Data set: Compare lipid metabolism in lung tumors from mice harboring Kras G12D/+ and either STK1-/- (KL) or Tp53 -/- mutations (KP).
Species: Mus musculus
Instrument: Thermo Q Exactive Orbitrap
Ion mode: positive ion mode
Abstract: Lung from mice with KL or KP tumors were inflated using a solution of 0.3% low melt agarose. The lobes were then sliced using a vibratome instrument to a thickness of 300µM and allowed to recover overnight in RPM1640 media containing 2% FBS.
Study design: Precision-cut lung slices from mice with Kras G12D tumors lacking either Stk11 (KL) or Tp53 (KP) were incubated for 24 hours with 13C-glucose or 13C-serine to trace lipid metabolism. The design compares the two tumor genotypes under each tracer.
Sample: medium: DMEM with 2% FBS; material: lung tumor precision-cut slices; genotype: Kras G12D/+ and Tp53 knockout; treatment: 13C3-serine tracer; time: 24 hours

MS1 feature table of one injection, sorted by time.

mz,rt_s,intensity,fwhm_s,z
581.294,285,6.6e5,7,1
449.298,285,5.3e5,5,1
378.212,286,2.3e6,7,1
516.412,287,1.8e6,4,1
450.260,287,7.4e5,8,1
255.207,287,6.2e5,5,1
499.374,288,7.3e5,6,-
297.253,288,8.6e5,5,1
298.178,289,1.8e6,7,1
319.270,289,8.7e5,8,1
545.297,289,1.4e6,7,1
271.227,290,3.0e6,14,1
362.217,290,2.0e6,13,1
339.300,290,7.0e5,6,1
437.337,290,6.6e5,6,1
478.291,292,8.5e5,5,1
341.232,292,6.0e5,6,1
343.259,293,1.7e6,5,1
452.249,293,1.4e6,12,1
573.328,294,2.8e6,5,1
441.332,294,1.3e6,6,1
463.314,294,1.2e6,5,1
286.201,294,7.2e5,8,1
530.427,295,2.3e6,6,1
509.335,295,7.3e5,5,1
353.243,295,1.0e6,6,1
673.383,296,1.0e6,8,1
295.226,296,9.8e5,14,-
287.244,296,9.5e5,93,-
250.178,296,3.5e6,7,1
266.151,297,7.6e5,7,1
336.201,297,6.4e5,9,-
365.170,298,5.4e5,5,1
343.188,298,4.9e6,6,1
516.208,298,2.9e6,9,1
559.312,299,3.1e6,6,1
464.275,299,1.6e6,12,1
451.353,299,9.5e5,5,1
295.201,299,9.4e5,5,1
581.294,299,7.2e5,6,1
704.518,299,6.9e5,7,1
682.536,299,5.3e5,5,1
353.279,300,7.1e5,5,1
311.269,301,4.1e6,5,1
449.149,301,6.0e5,5,1
333.251,301,5.8e5,5,1
455.348,303,2.8e6,8,1
477.330,303,2.3e6,5,1
452.384,303,8.8e5,5,1
387.180,304,8.3e5,5,1
467.384,304,1.6e6,6,1
383.167,304,9.2e5,5,1
386.290,304,8.9e5,7,1
718.534,304,8.1e5,5,1
327.264,304,7.3e5,5,1
696.552,304,7.0e5,5,1
507.377,305,1.0e6,5,1
266.173,305,1.0e6,6,1
478.291,306,1.7e6,9,1
512.406,306,9.7e5,5,1
411.358,306,8.0e5,5,1
586.416,306,5.8e5,15,-
573.328,307,3.7e6,5,1
595.310,307,7.1e5,5,1
632.376,307,5.2e5,5,1
310.235,309,2.7e6,6,1
360.274,310,5.1e5,6,-
467.293,311,1.0e6,7,1
325.212,311,1.3e6,5,1
331.199,312,8.0e5,5,1
309.217,312,5.3e6,5,1
469.363,312,4.1e6,5,1
491.345,312,3.2e6,5,1
347.267,313,2.8e6,5,1
481.400,313,2.2e6,5,1
384.333,313,2.1e6,5,1
521.392,313,9.0e5,5,1
263.200,313,8.0e5,6,1
382.295,313,2.1e6,17,-
423.358,313,9.6e5,13,1
269.175,313,7.1e5,5,1
674.505,313,6.3e5,10,1
313.237,314,1.4e6,7,1
329.005,314,1.8e6,20,-
331.002,314,6.0e5,19,-
327.008,315,1.8e6,21,-
400.306,315,4.6e6,7,1
258.206,315,2.6e6,5,1
422.287,315,2.2e6,8,1
280.188,315,1.2e6,5,1
459.354,316,5.8e5,8,1
425.373,316,1.7e6,5,1
465.366,316,8.5e5,5,1
256.227,317,2.0e6,9,1
364.284,318,9.0e5,31,1
425.337,318,8.5e5,7,1
644.458,318,7.4e5,10,-
478.291,321,1.1e6,5,1
540.437,321,7.3e5,8,1
509.392,323,6.8e5,7,1
437.374,323,1.5e6,9,1
626.187,323,6.9e5,5,1
399.321,323,5.4e5,5,1
631.142,323,5.1e5,5,1
315.195,324,7.7e5,5,1
406.293,325,1.2e6,31,-
414.321,325,6.2e5,6,1
491.286,325,1.3e6,10,1
285.242,325,9.6e5,21,1
339.300,325,5.5e5,5,1
496.411,325,5.2e5,5,1
439.353,326,2.2e6,6,1
345.215,326,1.2e6,5,1
676.523,326,7.5e5,5,1
433.331,328,7.7e5,5,1
702.500,328,7.4e5,7,1
408.308,329,9.2e5,21,-
464.337,332,9.1e5,5,1
453.368,334,3.0e6,6,1
690.539,334,8.3e5,5,1
287.222,334,6.0e5,5,1
309.203,334,5.2e5,4,1
344.280,335,1.5e6,4,1
734.526,335,6.2e5,6,1
413.337,336,1.6e6,5,1
319.224,336,6.6e5,4,1
690.499,337,1.2e6,6,1
387.193,337,2.0e6,5,1
381.251,337,1.3e6,3,1
402.343,338,1.1e6,4,1
458.180,338,5.1e5,7,1
279.232,339,2.6e6,8,1
646.473,339,1.8e6,5,1
505.301,339,1.3e6,7,1
353.315,339,8.5e5,5,1
357.310,339,6.3e5,9,-
261.181,339,5.5e5,5,-
685.583,339,1.5e6,5,1
332.279,340,2.5e6,7,1
297.242,340,1.8e6,9,1
311.126,340,1.7e6,7,1
289.179,340,9.2e5,12,1
376.305,340,7.4e5,7,1
441.368,340,6.4e5,11,1
270.315,340,2.5e6,7,1
602.447,341,1.9e6,6,1
410.264,341,8.6e5,5,1
411.358,341,8.6e5,5,1
337.235,341,7.1e5,12,1
599.263,341,5.3e5,6,1
599.115,342,5.3e5,6,1
271.274,343,2.3e6,8,1
558.421,343,2.0e6,6,1
371.326,343,7.2e5,8,1
293.209,344,4.3e6,6,1
253.216,344,3.7e6,8,1
288.253,344,2.4e6,8,1
294.206,344,6.6e5,5,1
388.305,345,1.6e6,6,1
514.395,345,1.9e6,6,1
423.358,346,6.8e5,6,-
303.231,347,1.7e6,6,1
470.368,348,1.9e6,6,1
396.249,348,7.8e5,12,1
486.401,348,7.9e5,5,1
427.353,349,3.9e6,5,1
327.078,349,1.4e6,6,1
449.334,349,1.0e6,4,1
442.352,349,5.3e5,5,-
491.286,349,8.4e5,6,1
434.311,350,6.0e5,5,-
572.436,350,7.5e5,7,1
279.195,350,5.1e5,9,1
426.342,351,1.7e6,6,1
328.215,351,1.9e6,5,1
355.152,351,1.8e6,6,1
323.266,351,1.5e6,7,1
404.292,351,5.3e5,14,-
333.170,351,5.2e5,5,-
334.310,352,6.9e5,11,1
350.305,353,3.4e6,10,1
352.321,353,3.0e6,11,1
748.541,353,5.7e5,6,1
256.144,354,1.1e6,5,1
386.326,354,3.6e6,22,1
291.195,354,1.5e6,5,1
382.316,354,1.2e6,6,1
724.450,354,7.3e5,5,1
430.888,354,5.8e5,6,-
644.494,355,1.1e6,5,1
370.295,355,9.6e5,8,1
600.468,355,2.3e6,5,1
680.424,355,1.2e6,5,1
355.284,355,1.2e6,9,1
425.373,355,1.1e6,5,1
321.240,355,9.4e5,28,-
410.324,355,8.4e5,10,1
616.176,355,7.4e5,13,1
313.273,356,2.1e6,25,-
341.305,356,1.4e6,24,1
636.398,356,1.4e6,5,1
388.342,356,1.3e6,9,1
354.300,356,1.3e6,5,1
704.515,356,1.2e6,5,1
484.384,356,9.5e5,7,1
292.284,356,4.3e6,5,1
556.441,356,4.0e6,5,1
377.196,356,3.2e6,5,1
384.310,356,2.3e6,20,-
297.240,356,2.2e6,5,1
399.178,356,1.3e6,6,1
372.241,357,2.0e6,5,1
592.372,357,1.9e6,5,1
410.264,357,1.1e6,5,1
517.371,357,5.7e5,6,1
548.346,357,3.1e6,5,1
473.344,357,1.3e6,4,1
321.263,357,1.3e6,6,1
421.223,358,5.3e6,5,1
465.249,358,2.8e6,5,1
660.489,358,2.3e6,5,1
429.318,358,2.2e6,5,1
399.241,358,1.5e6,5,1
385.292,358,1.2e6,5,1
443.267,358,7.8e5,5,1
338.290,358,6.7e5,6,1
348.289,358,1.3e6,11,1
443.205,358,1.3e6,5,1
407.336,358,1.2e6,6,1
341.266,358,1.0e6,5,1
440.358,359,9.5e5,9,1
388.282,359,7.7e5,6,1
443.359,359,6.4e5,21,1
349.273,359,5.6e5,7,1
406.292,360,1.5e6,28,1
385.314,360,5.8e5,17,-
734.569,360,5.5e6,2,1
616.463,360,3.8e6,5,1
732.553,360,2.9e6,2,1
706.537,360,1.3e6,3,-
343.154,360,9.2e5,6,1
437.373,361,2.6e6,5,1
505.302,361,1.6e6,6,1
365.136,361,6.1e5,6,1
274.274,362,2.1e6,7,1
299.258,362,1.7e6,28,1
277.237,362,1.7e6,6,1
269.247,362,1.3e6,5,1
396.332,362,7.8e5,8,1
283.263,362,5.4e5,24,-
414.321,362,8.1e5,7,-
572.436,363,4.8e6,5,1
734.569,363,3.9e6,4,1
288.253,363,1.7e6,6,1
335.165,363,1.2e6,6,1
706.538,363,1.1e6,4,1
737.579,363,5.8e5,4,-
732.553,363,2.3e6,4,1
463.350,363,1.5e6,5,1
369.319,363,1.1e6,25,-
500.417,363,9.7e5,5,1
357.147,363,9.4e5,8,-
297.242,363,5.9e5,23,-
278.111,363,5.4e5,5,1
408.308,365,2.7e6,23,1
413.229,365,1.1e6,5,1
445.374,366,6.4e5,23,-
528.410,366,4.2e6,5,1
440.267,366,6.2e5,5,1
342.300,366,5.4e5,23,-
335.279,366,5.3e5,9,1
396.311,367,9.3e5,6,1
299.269,367,6.2e5,8,1
390.297,369,1.6e6,13,1
368.315,369,4.7e6,28,-
484.384,369,3.8e6,6,1
546.308,369,2.3e6,5,1
564.319,369,9.9e5,5,1
427.364,369,8.8e5,12,-
586.301,369,7.9e5,5,1
354.300,370,8.4e5,6,1
291.253,370,7.6e5,9,1
489.298,371,2.7e6,6,1
355.224,371,2.0e6,6,1
511.280,372,5.4e5,6,1
417.336,372,1.8e6,6,1
440.358,373,3.8e6,5,1
421.232,373,1.8e6,5,1
289.154,373,1.7e6,6,1
299.162,373,1.0e6,5,1
533.336,373,9.3e5,4,1
382.295,374,1.8e6,14,1
361.222,374,5.0e6,6,1
259.154,374,1.2e6,5,1
383.204,374,1.1e6,6,1
337.273,374,8.1e5,14,1
313.143,375,2.0e6,6,1
335.125,375,8.0e5,6,1
422.287,376,1.3e6,14,1
459.354,376,1.1e6,13,1
440.282,376,7.7e5,5,1
579.293,376,7.7e5,5,1
458.292,376,1.9e6,5,1
476.303,376,1.7e6,5,1
603.293,376,1.2e6,5,1
498.285,376,1.0e6,5,1
361.273,376,9.2e5,6,1
627.292,376,8.7e5,5,1
304.289,376,8.7e5,5,1
621.303,377,7.0e5,5,1
379.305,377,6.9e5,5,1
385.273,377,5.7e5,6,1
396.332,377,2.8e6,6,1
440.337,377,7.0e5,6,-
492.308,377,5.5e5,5,1
718.531,377,5.3e5,5,1
339.157,378,9.3e5,5,1
399.394,378,7.7e5,4,1
330.264,378,7.4e5,5,1
474.309,378,5.8e5,4,1
301.141,378,3.1e6,6,1
281.247,378,9.8e5,15,1
305.247,378,9.6e5,6,1
490.290,378,6.1e5,5,1
273.185,379,3.5e6,6,1
339.289,379,1.1e6,6,1
674.504,379,8.6e5,6,1
371.164,380,5.7e5,4,-
352.305,381,1.6e6,6,1
400.305,381,8.3e5,18,-
455.384,381,6.2e5,5,1
335.279,381,2.1e6,6,1
630.478,382,1.6e6,5,1
349.180,382,1.2e6,7,-
256.300,382,5.1e5,16,1
409.282,383,6.1e5,7,-
539.276,383,5.9e5,5,1
430.375,383,8.1e5,6,1
340.284,383,6.9e5,13,-
610.371,383,5.8e5,6,1
557.287,383,5.1e5,5,1
348.289,384,4.0e6,6,1
406.292,385,9.8e5,7,1
443.359,385,7.6e5,6,1
586.452,386,2.6e6,5,1
291.253,386,2.3e6,6,1
308.279,386,6.9e5,6,1
355.284,386,6.8e5,32,1
604.384,386,5.8e5,6,1
299.305,387,9.1e5,9,1
490.290,388,2.8e6,5,1
427.364,388,5.4e5,9,1
496.303,389,9.5e5,5,1
369.319,389,7.4e5,9,-
555.292,390,4.2e6,5,1
542.426,390,3.5e6,5,1
443.340,390,8.8e5,5,1
573.303,390,1.9e6,5,1
595.285,390,1.4e6,5,1
372.346,391,5.5e6,5,1
394.329,391,3.6e6,5,1
354.336,391,3.1e6,5,1
356.246,391,1.2e6,5,1
336.326,391,9.9e5,6,1
431.395,391,9.0e5,6,1
276.289,392,2.3e6,5,1
281.245,392,1.1e6,5,-
383.183,392,7.9e5,5,1
500.277,392,7.2e5,6,1
638.402,392,5.4e5,5,1
498.400,394,3.5e6,6,1
516.306,394,1.2e6,6,1
634.452,394,5.0e5,6,1
542.324,395,6.3e5,6,1
298.274,396,7.8e5,13,1
584.473,397,6.3e5,5,1
303.289,398,3.7e6,5,1
454.373,398,3.3e6,5,1
429.380,398,3.2e6,20,1
383.246,398,2.4e6,5,1
467.276,398,2.3e6,5,1
320.316,398,2.2e6,5,1
485.287,398,2.1e6,5,1
507.269,398,1.3e6,5,1
405.228,398,1.2e6,5,1
400.272,398,1.1e6,5,1
335.294,398,1.0e6,19,1
449.266,398,8.2e5,5,1
258.243,398,6.2e5,5,1
427.210,398,5.2e5,6,1
540.447,398,1.4e6,5,1
408.287,398,6.0e5,20,1
590.426,398,5.8e5,6,1
496.420,399,3.0e6,5,1
576.377,399,1.1e6,5,1
433.331,399,6.5e5,6,1
258.206,399,6.1e5,5,1
473.323,399,5.5e5,5,1
620.403,399,5.2e5,5,1
262.193,399,8.4e5,5,1
